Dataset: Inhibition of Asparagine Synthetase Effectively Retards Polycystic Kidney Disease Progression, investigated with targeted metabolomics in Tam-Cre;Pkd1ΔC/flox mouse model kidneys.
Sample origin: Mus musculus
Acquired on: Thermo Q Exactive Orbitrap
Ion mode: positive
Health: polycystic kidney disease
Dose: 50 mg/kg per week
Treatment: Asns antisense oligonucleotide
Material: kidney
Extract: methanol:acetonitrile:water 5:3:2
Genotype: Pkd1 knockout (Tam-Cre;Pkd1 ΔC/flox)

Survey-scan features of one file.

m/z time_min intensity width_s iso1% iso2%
198.149 1.90 3.8e5 1 - -
216.159 1.90 3.0e5 1 - -
116.079 1.90 2.7e5 2 - -
218.121 1.90 1.8e5 1 - -
358.259 1.90 1.6e5 2 - -
238.141 1.90 1.5e5 1 - -
269.138 1.90 1.5e5 5 - -
312.217 1.90 1.2e5 1 - -
533.326 1.90 1.1e5 2 - -
138.055 1.90 9.7e4 2 - -
212.092 1.90 7.2e4 1 - -
183.988 1.90 7.1e4 6 - -
538.281 1.90 6.9e4 2 - -
262.238 1.91 5.1e5 1 - -
274.184 1.91 4.1e5 1 - -
314.233 1.91 3.1e5 2 - -
172.043 1.91 3.0e5 2 - -
498.289 1.91 2.9e5 2 36 -
131.974 1.91 2.7e5 12 - -
97.065 1.91 2.5e5 2 - -
207.105 1.91 2.4e5 1 - -
380.243 1.91 2.0e5 1 - -
88.509 1.91 2.0e5 11 - -
327.217 1.91 1.7e5 2 - -
286.165 1.91 1.5e5 3 - -
125.096 1.91 1.3e5 2 - -
157.988 1.91 1.0e5 9 - -
217.425 1.91 8.9e4 6 - -
334.186 1.91 7.7e4 2 - -
91.006 1.91 7.2e4 5 - -
302.886 1.91 7.2e4 5 - -
99.014 1.91 3.9e5 7 - -
188.128 1.91 3.7e5 2 - -
97.515 1.91 3.6e5 17 - -
260.222 1.91 2.5e5 1 - -
199.169 1.91 1.4e5 3 - -
119.528 1.91 1.1e5 8 - -
272.149 1.91 8.1e4 4 - -
289.157 1.91 7.9e4 5 - -
227.164 1.91 7.7e4 3 - -
114.073 1.92 4.9e5 8 - -
194.081 1.92 4.8e5 2 - -
345.227 1.92 3.4e5 2 - -
91.505 1.92 3.0e5 10 - -
158.986 1.92 2.6e5 10 - -
229.141 1.92 2.4e5 2 - -
244.227 1.92 2.2e5 1 - -
90.008 1.92 2.0e5 4 - -
291.195 1.92 1.3e5 2 - -
309.206 1.92 1.1e5 3 - -
98.014 1.92 3.9e5 9 - -
335.022 1.92 3.5e5 3 - -
118.528 1.92 3.1e5 16 - -
117.960 1.92 2.1e5 10 - -
181.122 1.92 1.9e5 2 - -
194.154 1.92 1.4e5 2 - -
324.994 1.92 1.2e5 2 - -
400.252 1.92 1.0e5 2 - -
228.933 1.92 8.4e4 6 - -
650.403 1.92 7.9e4 4 - -
274.165 1.93 2.2e5 1 - -
302.305 1.93 2.1e5 1 - -
360.274 1.93 1.9e5 1 - -
220.064 1.93 9.5e4 2 - -
167.055 1.93 8.5e4 1 - -
279.120 1.93 7.8e4 1 - -
186.149 1.93 7.5e4 1 - -
296.058 1.93 7.4e4 1 - -
255.065 1.93 4.2e5 2 16 -
334.132 1.93 3.9e5 2 - -
112.520 1.93 3.0e5 8 - -
315.264 1.93 2.3e5 1 - -
563.336 1.93 1.9e5 1 - -
245.095 1.93 1.6e5 1 - -
200.128 1.93 1.2e5 2 - -
348.147 1.93 1.1e5 2 - -
316.121 1.93 1.1e5 1 - -
345.188 1.93 9.0e4 1 - -
453.785 1.93 7.1e4 6 - -
115.076 1.93 1.3e6 4 - -
110.522 1.93 8.1e5 20 - -
316.248 1.93 7.6e5 1 16 -
359.327 1.93 7.6e5 1 21 -
90.507 1.93 7.3e5 10 - -
494.812 1.93 6.7e5 6 16 -
382.259 1.93 5.6e5 1 - -
111.519 1.93 4.7e5 12 - -
309.227 1.93 4.0e5 2 - -
331.209 1.93 3.8e5 2 - -
384.274 1.93 3.4e5 1 - -
253.155 1.93 2.1e5 1 - -
375.322 1.93 2.1e5 1 - -
208.097 1.93 1.9e5 1 - -
172.956 1.93 1.4e5 6 - -
492.816 1.93 1.1e5 6 - -
68.993 1.93 1.1e5 16 - -
101.509 1.93 1.1e5 7 - -
555.310 1.93 8.5e4 1 - -
105.520 1.93 7.4e4 9 - -
326.254 1.93 7.3e4 1 - -
